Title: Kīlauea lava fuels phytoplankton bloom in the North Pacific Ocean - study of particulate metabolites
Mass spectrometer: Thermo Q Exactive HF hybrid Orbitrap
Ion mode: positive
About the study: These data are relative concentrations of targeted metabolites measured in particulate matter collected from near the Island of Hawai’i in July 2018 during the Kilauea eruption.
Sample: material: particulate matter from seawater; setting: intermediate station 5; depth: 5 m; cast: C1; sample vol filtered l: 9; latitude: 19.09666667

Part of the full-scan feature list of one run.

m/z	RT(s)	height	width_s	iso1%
111.5221	344	6.2e4	5	-
190.9825	344	3.7e4	28	-
120.0238	345	1.7e5	7	-
111.0919	345	8.7e4	2	-
111.0205	345	5.6e5	4	-
188.5633	345	2.0e5	4	-
99.0140	345	3.9e4	11	-
220.0787	346	3.6e4	6	-
111.0205	347	5.6e5	4	-
156.9906	347	2.5e5	5	-
183.9882	347	4.9e4	4	-
229.1434	347	3.8e4	2	-
95.0496	348	5.2e5	6	-
141.9834	348	5.3e4	6	-
173.9593	348	3.6e4	10	-
94.5467	348	1.6e5	13	-
357.1730	349	4.4e4	2	-
487.2187	350	3.6e4	2	-
188.5633	350	1.9e5	5	-
183.9885	350	5.6e4	16	-
141.9834	350	6.3e4	2	-
479.1786	350	4.7e4	2	-
167.5483	351	6.4e4	2	-
111.5221	351	5.8e4	4	-
141.9833	351	5.4e4	3	-
214.9852	351	3.3e4	2	-
218.2113	352	6.9e4	63	-
102.0917	352	6.8e4	5	-
222.6060	352	4.9e4	8	-
94.5460	353	1.7e5	8	-
168.9606	353	6.6e4	625	-
207.1430	353	3.8e4	3	-
156.9906	354	2.5e5	5	-
197.0200	354	3.4e4	3	-
245.1383	354	3.4e4	2	-
156.9906	355	2.5e5	2	-
103.0344	355	3.6e4	43	-
304.6902	355	3.4e4	5	-
99.0139	355	4.2e4	4	-
95.0496	356	4.8e5	4	-
126.5422	356	3.8e4	4	-
102.0422	356	4.4e4	8	-
297.1882	356	2.8e5	4	19
111.5221	356	6.6e4	9	-
243.1227	356	4.0e4	2	-
161.0056	357	3.3e4	128	-
533.0689	357	1.3e5	2	22
531.0720	357	9.2e4	2	-
362.2536	357	8.1e4	3	-
188.5634	357	2.5e5	9	-
141.9835	357	4.9e4	6	-
420.2591	358	3.9e4	2	-
90.5074	358	3.7e4	43	-
124.0426	358	1.4e5	2	-
222.6044	358	5.8e4	26	-
453.3435	359	6.3e5	2	25
475.3256	359	2.1e5	3	25
498.4015	359	3.9e4	2	-
200.9883	359	3.6e4	37	-
197.0200	359	3.3e4	5	-
227.1753	359	9.5e4	2	23
95.0496	360	5.4e5	6	-
102.0917	360	8.2e4	8	-
141.9834	360	4.4e4	2	-
120.0238	360	1.6e5	19	-
221.1172	360	3.4e4	3	-
102.0424	362	4.9e4	10	-
156.9906	363	2.5e5	4	-
188.5633	363	2.2e5	3	-
172.9951	363	3.5e4	2	-
149.0233	363	2.5e5	10	-
111.0205	363	6.2e5	2	-
111.5221	363	6.3e4	3	-
259.1538	363	5.0e4	4	-
265.1236	363	3.9e4	2	-
102.0264	363	3.8e4	3	-
264.1168	364	3.0e5	3	14
207.1240	364	1.1e5	3	-
218.1112	364	8.1e4	3	-
309.1746	364	4.0e4	3	-
197.0198	364	3.6e4	3	-
102.0257	364	5.4e4	23	-
189.0650	364	3.5e4	7	-
141.9833	365	5.2e4	6	-
214.9856	365	3.7e4	11	-
111.0205	365	5.3e5	3	-
156.9905	366	2.4e5	3	-
188.5633	366	2.3e5	7	-
197.0200	366	3.4e4	9	-
156.9906	367	2.4e5	2	-
315.1579	368	3.6e4	2	-
111.0205	369	5.6e5	3	-
156.9906	369	2.4e5	5	-
141.9834	369	5.3e4	4	-
124.0426	370	1.5e5	2	-
132.0352	370	3.8e4	28	-
397.1887	370	3.6e4	2	-
102.0423	371	4.8e4	11	-
188.5633	371	2.1e5	4	-
169.0087	372	6.8e4	127	-
